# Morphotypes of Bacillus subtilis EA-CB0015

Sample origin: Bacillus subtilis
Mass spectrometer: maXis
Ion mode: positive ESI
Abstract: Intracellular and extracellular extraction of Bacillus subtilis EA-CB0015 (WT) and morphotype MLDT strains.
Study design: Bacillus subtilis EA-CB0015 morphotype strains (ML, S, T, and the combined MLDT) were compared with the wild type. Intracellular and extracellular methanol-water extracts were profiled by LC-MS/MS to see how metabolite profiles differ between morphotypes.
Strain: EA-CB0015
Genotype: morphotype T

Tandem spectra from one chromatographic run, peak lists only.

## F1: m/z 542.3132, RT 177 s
129.1053:34 143.1184:100 159.0771:55 169.1354:39 171.1122:37 228.1347:45 240.1335:28 254.1503:41 311.1732:57 410.2414:38

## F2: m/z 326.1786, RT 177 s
120.0819:43 130.0645:22 132.0807:35 148.0596:9 159.0911:44 160.0784:8 170.0605:100 171.0630:15 199.1421:11 231.1500:10

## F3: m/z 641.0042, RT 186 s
215.1389:100 297.1543:17 311.1675:42 315.1660:22 329.1803:21 382.2408:17 400.2554:21 410.2402:45 428.2497:35 602.0213:18

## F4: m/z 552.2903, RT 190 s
120.0801:46 169.0955:19 183.1498:23 187.1070:34 204.1306:35 215.1036:41 235.1080:29 262.1168:33 319.1608:82 529.2969:100

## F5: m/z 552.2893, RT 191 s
120.0820:69 183.1452:31 186.1227:23 187.1076:30 204.1343:36 215.0993:42 262.1195:41 319.1626:54 326.1701:20 529.2995:100

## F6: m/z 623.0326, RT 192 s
331.9517:12 393.9695:28 413.9775:14 415.9720:12 455.9861:21 475.9936:24 477.9891:43 540.0063:100 558.0154:34 623.0332:99

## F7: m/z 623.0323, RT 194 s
331.9528:15 393.9683:23 413.9753:14 415.9725:16 455.9866:21 475.9932:23 477.9900:40 540.0063:100 558.0176:35 623.0324:91

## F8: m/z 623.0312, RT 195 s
331.9533:12 393.9698:23 413.9761:15 415.9712:14 455.9879:18 475.9924:24 477.9889:38 540.0056:100 558.0176:35 623.0316:86

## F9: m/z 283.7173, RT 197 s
96.0802:7 113.1076:8 114.0918:100 115.0954:10 208.1807:6 209.1649:44 210.1676:4 226.1905:17 227.1759:13 228.1590:17

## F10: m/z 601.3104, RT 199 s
120.0832:15 147.1118:19 197.1280:16 229.1159:13 235.1059:100 385.1424:31 456.3134:41 457.3181:14 470.2592:23 484.2069:20

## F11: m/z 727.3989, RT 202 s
155.0814:39 214.0847:27 229.1558:21 232.0934:42 240.1696:37 268.1646:100 317.1823:30 383.2253:89 384.2326:30 612.3387:37

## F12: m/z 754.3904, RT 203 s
169.1012:24 245.1088:11 283.1404:100 284.1393:36 351.1945:12 359.1712:54 360.1827:11 368.2303:21 396.2242:21 754.3856:16

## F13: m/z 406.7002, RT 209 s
120.0683:22 159.0905:22 185.0925:43 188.0699:100 213.0855:40 266.1141:36 283.1374:34 284.1214:52 302.1516:31 398.1683:38

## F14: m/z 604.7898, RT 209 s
188.0698:5 205.0977:18 283.1387:4 302.1479:100 303.1528:21 306.1375:4 397.1856:3 495.1821:7 512.2086:13 513.2225:4

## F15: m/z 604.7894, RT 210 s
188.0691:6 205.0948:14 238.1207:4 256.1423:4 283.1366:4 302.1490:100 303.1513:20 304.1578:5 512.2067:15 513.2128:5

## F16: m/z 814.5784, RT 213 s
415.7707:1 793.6053:1 814.5777:100

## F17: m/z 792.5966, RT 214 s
209.1643:11 322.2482:13 339.2754:4 435.3327:7 436.3364:5 454.3297:6 661.4989:10 774.5815:26 775.5903:16 792.5976:100

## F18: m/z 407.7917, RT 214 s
110.0761:9 114.0913:100 209.1648:30 227.1786:15 228.1597:11 263.1364:10 264.1343:10 339.2809:14 398.7746:8 399.2817:10

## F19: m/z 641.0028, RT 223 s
170.1536:8 296.1836:8 302.1558:9 319.1957:9 386.1820:8 411.2706:8 492.2254:8 518.0099:9 582.0222:11 602.0303:100

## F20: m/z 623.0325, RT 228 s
393.9693:24 413.9744:14 415.9723:14 455.9876:22 475.9939:23 477.9892:41 540.0062:100 541.0090:11 558.0179:38 623.0330:89

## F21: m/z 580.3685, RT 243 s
102.0583:22 103.0646:5 120.0662:100 264.2358:7 337.3051:7 364.2862:11 365.2849:9 382.1793:5 382.2931:52 383.3026:18

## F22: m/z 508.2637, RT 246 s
95.0894:7 106.0515:100 120.0717:8 136.0764:20 157.1730:7 205.1919:9 223.2040:26 310.2371:9 328.2473:75 329.2495:20

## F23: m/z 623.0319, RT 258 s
331.9522:12 393.9698:25 413.9786:17 415.9727:15 455.9857:19 475.9921:23 477.9892:39 540.0049:100 558.0159:37 623.0316:88

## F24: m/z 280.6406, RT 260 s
153.0073:14 174.0069:41 192.0181:100 204.0165:28 210.0273:57 215.0325:14 222.0281:27 240.0467:13 270.0955:13 270.1361:19

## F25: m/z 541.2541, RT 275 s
120.0673:13 136.0764:9 184.2078:9 523.2375:7 523.7318:9 524.2450:7 532.2507:10 532.7422:23 533.2470:10 541.2568:100

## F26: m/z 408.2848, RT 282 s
102.0394:6 150.1153:6 193.0946:6 275.2517:11 301.2264:7 303.2412:100 304.2473:29 321.2505:16 322.2480:7 390.2917:9

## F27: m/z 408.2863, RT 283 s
149.1082:4 151.1232:4 275.2491:9 276.2557:4 303.2409:100 304.2453:26 305.2513:8 321.2511:10 390.2776:4 408.2832:20

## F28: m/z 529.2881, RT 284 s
136.0765:100 137.0790:16 198.2220:75 212.1023:36 233.0927:20 250.1173:18 261.0872:17 278.1110:26 281.1212:17 299.1336:18

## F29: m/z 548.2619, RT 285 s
106.0502:34 120.0642:13 265.2458:8 352.2819:11 370.2951:50 371.2898:8 530.7509:9 539.7445:14 540.2527:12 548.2631:100

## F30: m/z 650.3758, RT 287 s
102.0569:14 120.0660:100 121.0735:5 127.0453:6 145.0527:5 163.1461:7 352.2853:13 370.2940:75 371.2973:21 388.3030:8

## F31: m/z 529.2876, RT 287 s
136.0763:100 198.2217:97 212.1037:39 223.2057:32 233.0954:28 250.1194:39 278.1107:39 281.1248:31 299.1368:28 316.1574:31

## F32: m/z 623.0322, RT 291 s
331.9529:11 393.9708:23 413.9749:14 415.9721:13 455.9855:20 475.9938:24 477.9895:36 540.0057:100 558.0165:31 623.0325:78

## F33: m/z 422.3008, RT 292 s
120.0685:4 187.1442:3 275.2531:7 303.2431:100 304.2413:12 321.2527:10 323.2756:3 331.2030:3 360.3000:7 422.3008:19

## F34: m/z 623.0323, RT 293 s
393.9685:23 413.9755:17 415.9738:16 455.9857:22 475.9943:30 477.9889:41 540.0068:100 541.0091:14 558.0164:40 623.0330:91

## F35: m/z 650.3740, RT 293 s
102.0572:11 106.0509:100 120.0632:25 121.0692:8 127.0391:8 145.0560:8 265.2480:18 352.2835:11 370.2947:94 371.2951:24

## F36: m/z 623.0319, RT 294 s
331.9520:12 393.9693:22 413.9762:16 415.9706:12 455.9866:20 475.9928:20 477.9887:41 540.0049:100 558.0164:35 623.0315:87

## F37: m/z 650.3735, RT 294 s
101.0243:8 102.0579:20 106.0507:78 120.0679:44 252.2425:8 265.2642:10 352.2766:10 370.1079:8 370.2918:100 371.3060:31

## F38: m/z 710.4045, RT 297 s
115.0883:21 198.1201:15 215.1423:18 226.1178:100 233.1512:40 356.2413:16 441.2288:26 458.2638:90 459.2606:23 607.3091:24

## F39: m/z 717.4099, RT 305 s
115.0862:23 198.1248:18 226.1198:100 233.1474:42 343.1972:19 370.2581:17 458.2617:82 459.2611:36 493.2275:18 607.3035:34

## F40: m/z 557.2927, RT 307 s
117.0589:5 243.0484:14 285.0588:11 303.0666:23 304.0754:9 331.2272:4 337.2361:4 457.2797:5 526.2788:5 557.2894:100

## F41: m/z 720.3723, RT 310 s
102.0574:15 115.0887:15 198.1237:11 226.1144:12 231.0931:9 233.1511:11 520.7272:13 542.7737:9 698.3605:14 720.3766:100

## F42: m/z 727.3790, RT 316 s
102.0572:9 226.1171:27 233.1495:17 458.2565:35 459.2618:12 520.7446:16 543.2497:10 607.3071:12 705.8781:11 727.3807:100

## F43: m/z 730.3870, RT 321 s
503.2132:13 520.7364:24 705.3583:10 705.8690:16 706.3671:10 727.3839:100 727.8774:72 728.3943:30 728.8825:16 730.3856:29

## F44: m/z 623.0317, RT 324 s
331.9533:15 393.9703:26 413.9770:14 415.9700:14 455.9869:19 475.9911:24 477.9871:38 540.0064:100 558.0156:34 623.0323:94

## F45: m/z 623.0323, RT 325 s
331.9531:15 393.9702:23 413.9755:14 415.9698:15 455.9874:24 475.9921:27 477.9890:40 540.0068:100 558.0160:40 623.0332:93

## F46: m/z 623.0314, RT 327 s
331.9545:13 393.9707:26 413.9769:17 415.9719:19 455.9867:21 475.9935:21 477.9902:43 540.0057:100 558.0168:37 623.0327:96

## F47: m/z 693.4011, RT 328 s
102.0578:20 115.0877:66 198.1246:21 226.1190:100 227.1212:14 231.0964:22 309.1558:15 327.1626:12 340.2484:42 558.2866:12

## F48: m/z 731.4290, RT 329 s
115.0871:39 215.1422:15 226.1181:100 227.1202:24 233.1488:49 441.2341:28 458.2614:79 607.3032:32 608.3127:17 712.8784:18

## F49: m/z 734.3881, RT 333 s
226.1190:13 254.2440:10 434.0491:14 458.2631:9 520.7385:11 542.7570:9 703.8748:9 712.8717:14 725.8699:10 734.3868:100

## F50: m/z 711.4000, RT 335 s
102.0578:42 115.0874:100 198.1262:20 226.1179:92 231.0962:16 309.1524:20 327.1646:19 354.2617:46 490.3352:16 711.3973:27

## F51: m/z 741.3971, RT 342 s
115.0879:43 226.1198:74 227.1196:23 233.1492:32 343.1940:21 458.2605:100 459.2617:32 607.3146:35 608.3169:20 741.3954:57

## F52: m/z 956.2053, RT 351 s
115.0861:17 542.7571:8 718.4081:13 718.9093:7 719.4058:6 726.3898:100 726.8918:97 727.3966:39 727.9107:7 932.4790:13

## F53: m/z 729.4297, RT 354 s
102.0572:21 115.0876:58 198.1239:37 226.1182:100 231.0980:29 282.2795:41 327.1664:20 384.3073:32 412.3071:45 729.4289:17

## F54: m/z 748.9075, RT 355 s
115.0888:49 184.1078:10 226.1175:14 343.1924:11 450.1892:10 512.2080:12 726.3736:20 739.4114:16 741.4044:13 748.9122:100

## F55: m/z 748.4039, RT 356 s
115.0844:15 195.0012:10 226.1250:11 485.7093:14 520.7335:23 542.7507:27 726.8779:8 727.3795:14 739.8958:9 748.4101:100

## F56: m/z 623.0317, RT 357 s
331.9524:12 393.9691:26 413.9769:17 415.9724:15 455.9867:23 475.9933:23 477.9886:43 540.0058:100 558.0166:33 623.0334:80

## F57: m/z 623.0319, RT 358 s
331.9516:15 393.9700:23 413.9768:14 415.9702:14 455.9879:23 475.9931:28 477.9897:42 540.0067:100 558.0167:33 623.0336:88

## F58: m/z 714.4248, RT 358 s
102.0570:22 115.0875:52 198.1234:26 226.1185:100 231.0983:19 309.1541:17 327.1658:18 382.2937:44 523.7757:18 575.3196:17

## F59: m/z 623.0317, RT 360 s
393.9700:25 413.9760:14 415.9721:15 455.9889:23 475.9941:23 477.9884:45 540.0067:100 541.0091:14 558.0196:33 623.0323:93

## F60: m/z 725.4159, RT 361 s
102.0556:29 115.0885:100 198.1206:19 226.1170:90 227.1246:22 382.2958:38 518.3529:28 519.3602:14 526.7595:16 725.4242:32

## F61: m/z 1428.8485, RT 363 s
115.0872:56 169.1337:34 226.1161:50 327.1703:67 350.2088:21 558.2867:26 932.4790:52 933.4846:33 1046.5426:22 1428.8556:100

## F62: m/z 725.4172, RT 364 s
102.0577:81 115.0871:100 187.1456:12 226.1182:59 244.1306:9 382.2914:41 518.3460:24 526.2545:12 590.2834:9 725.4236:24

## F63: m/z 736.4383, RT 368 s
102.0569:29 115.0871:63 187.1441:18 198.1245:23 226.1187:100 231.0992:25 296.2937:33 327.1659:22 398.3245:22 426.3232:32

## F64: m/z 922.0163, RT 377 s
223.0946:5 400.1609:4 420.0026:4 520.0505:5 549.2262:4 672.6902:4 677.9693:5 721.2501:4 790.0059:4 922.0126:100

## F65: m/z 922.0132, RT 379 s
169.0879:5 173.0453:5 179.0861:6 214.0239:5 266.8806:5 321.1509:5 789.9923:5 906.0475:5 919.9896:5 922.0105:100

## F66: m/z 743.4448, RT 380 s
102.0571:31 115.0882:59 198.1204:20 226.1181:100 231.0990:35 309.1598:18 310.3090:30 327.1638:17 330.1658:15 440.3361:49

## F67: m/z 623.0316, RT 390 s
393.9718:24 413.9757:19 415.9720:15 455.9864:20 475.9941:23 477.9873:42 540.0060:100 541.0091:13 558.0180:39 623.0322:83

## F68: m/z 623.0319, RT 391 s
331.9507:13 393.9706:22 413.9760:14 415.9732:14 455.9864:23 475.9934:26 477.9875:42 540.0065:100 558.0162:37 623.0319:87

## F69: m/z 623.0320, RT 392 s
393.9704:26 413.9751:15 415.9705:13 455.9868:24 475.9918:26 477.9884:36 540.0056:100 541.0076:14 558.0182:34 623.0307:81

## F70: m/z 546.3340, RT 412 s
263.0481:21 275.0925:6 319.1105:41 320.1059:14 375.1707:100 376.1692:31 431.2371:30 432.2365:6 487.2999:9 509.2708:13

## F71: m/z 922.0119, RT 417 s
166.0694:4 204.9360:5 437.2394:4 545.7370:4 702.1569:5 789.9947:7 874.1809:4 922.0062:100

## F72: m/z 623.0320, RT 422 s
331.9540:13 393.9693:24 413.9765:17 415.9713:13 455.9863:21 475.9937:25 477.9894:43 540.0074:100 558.0178:33 623.0331:82

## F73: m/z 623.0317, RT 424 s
331.9532:13 393.9705:24 413.9775:13 415.9702:16 455.9873:26 475.9946:25 477.9882:40 540.0054:100 558.0155:33 623.0329:89

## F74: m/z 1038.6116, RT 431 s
696.4186:5 1016.6251:5 1016.6642:6 1017.6411:6 1018.6127:5 1020.5997:8 1021.5919:5 1021.6465:4 1036.6224:5 1038.6086:100

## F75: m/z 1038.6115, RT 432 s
164.9237:6 226.2132:6 341.1181:5 598.4092:6 656.4297:5 696.4191:8 1016.6232:7 1021.6000:9 1033.6134:7 1038.6118:100

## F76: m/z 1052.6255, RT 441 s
227.1746:14 437.3066:12 441.2657:9 685.4606:9 686.4509:9 729.4265:10 1030.6399:15 1047.6149:10 1048.5930:10 1052.6248:100

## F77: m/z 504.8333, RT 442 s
185.1648:24 195.1741:39 199.1798:94 201.1222:73 227.1733:100 229.1181:39 324.2142:57 328.1829:65 342.2205:44 441.2678:36

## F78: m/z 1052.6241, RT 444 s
326.2439:5 685.4519:9 711.4335:6 1008.6443:6 1031.6268:6 1031.6736:5 1034.6265:9 1035.6251:5 1048.6154:7 1052.6277:100

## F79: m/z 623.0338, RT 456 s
331.9536:12 393.9707:18 413.9759:14 415.9731:14 455.9849:20 475.9918:18 477.9879:36 540.0060:100 558.0172:27 623.0314:86

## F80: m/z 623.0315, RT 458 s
331.9546:14 393.9702:25 415.9742:13 455.9891:23 475.9919:26 477.9888:43 540.0054:100 541.0061:14 558.0172:33 623.0321:79

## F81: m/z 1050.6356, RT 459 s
227.1770:3 441.2712:3 469.3286:3 685.4469:8 1022.6716:6 1023.6820:3 1045.6646:58 1046.6661:100 1047.6643:36 1048.6625:12

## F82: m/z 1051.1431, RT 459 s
441.2732:10 582.4121:7 685.4585:10 1022.6961:7 1023.6803:9 1045.6580:12 1046.5707:7 1046.6595:100 1047.6660:55 1048.6694:17

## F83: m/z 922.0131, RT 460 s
227.1775:12 299.2550:9 301.1111:25 328.1884:10 523.4727:74 524.4760:25 685.4532:12 823.5601:10 824.5494:11 922.0092:100

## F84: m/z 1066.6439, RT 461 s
220.1595:7 584.4427:7 625.0797:8 685.4547:13 724.4634:10 1045.6932:7 1048.6234:12 1049.6489:8 1062.6293:8 1066.6376:100

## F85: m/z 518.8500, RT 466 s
199.1806:83 200.1916:25 201.1223:88 209.1916:25 227.1749:100 229.1152:49 245.1868:27 338.2359:27 342.2081:39 469.3347:22

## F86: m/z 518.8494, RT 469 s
199.1812:100 201.1235:60 223.2058:23 227.1743:83 229.1172:33 245.1874:27 328.1844:38 342.2048:25 352.2490:48 441.2711:25

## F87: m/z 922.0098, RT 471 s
113.0444:6 227.1808:6 266.8892:6 301.1126:7 329.1974:9 523.4808:36 524.4821:7 685.4612:8 823.5926:12 922.0154:100

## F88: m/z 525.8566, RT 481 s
199.1803:100 201.1229:58 215.1001:28 227.1772:78 229.1210:43 237.2249:26 245.1862:29 328.1856:49 342.1972:30 366.2594:24

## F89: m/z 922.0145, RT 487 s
168.1073:4 267.1259:5 303.8337:4 350.8014:4 467.2932:4 483.2522:4 494.9856:4 523.4788:15 753.4615:6 922.0146:100

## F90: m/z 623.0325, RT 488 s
393.9699:28 413.9749:16 415.9701:15 455.9866:23 475.9930:25 477.9894:44 540.0045:100 541.0099:15 558.0173:35 623.0331:97

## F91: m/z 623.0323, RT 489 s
331.9531:13 393.9705:29 413.9756:16 415.9714:14 455.9861:22 475.9936:24 477.9881:38 540.0062:100 558.0190:34 623.0317:82

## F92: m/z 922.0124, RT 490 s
198.9704:9 211.2052:5 284.8109:7 371.1468:6 523.4703:21 552.4966:4 675.9782:4 753.4739:7 754.4559:4 922.0200:100

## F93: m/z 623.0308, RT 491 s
331.9507:16 393.9709:23 413.9771:18 415.9746:14 455.9877:20 475.9947:28 477.9883:45 540.0056:100 558.0173:29 623.0309:91

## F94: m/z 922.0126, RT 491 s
109.1000:9 210.0630:5 249.1026:5 367.0575:5 378.9917:6 437.2519:5 523.4775:10 524.4700:10 789.9188:5 922.0103:100

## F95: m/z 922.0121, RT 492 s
137.0534:8 198.9792:5 286.0177:6 388.7165:6 407.9834:6 422.7300:5 425.2187:7 523.4636:11 551.5027:8 922.0104:100

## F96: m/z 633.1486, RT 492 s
223.0639:13 225.0391:11 227.0385:8 285.0094:14 301.0576:16 355.0692:14 356.0721:8 357.0659:19 359.0708:10 633.1528:100

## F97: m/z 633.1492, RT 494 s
123.0426:10 223.0664:15 225.0555:9 266.9930:9 299.0550:10 300.0697:9 301.0589:9 302.0558:12 355.0681:15 633.1528:100

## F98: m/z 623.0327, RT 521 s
331.9510:17 393.9685:28 413.9741:19 415.9712:20 455.9888:25 475.9926:28 477.9899:42 540.0058:100 558.0172:30 623.0328:86

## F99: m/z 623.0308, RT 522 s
331.9504:11 393.9689:30 413.9786:16 415.9700:18 455.9857:19 475.9928:27 477.9893:37 540.0058:100 558.0167:27 623.0329:88

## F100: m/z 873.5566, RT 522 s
149.0612:4 299.2599:4 415.1703:4 523.4937:4 537.4836:5 631.3245:19 632.3445:6 645.3416:6 646.3489:5 873.5558:100
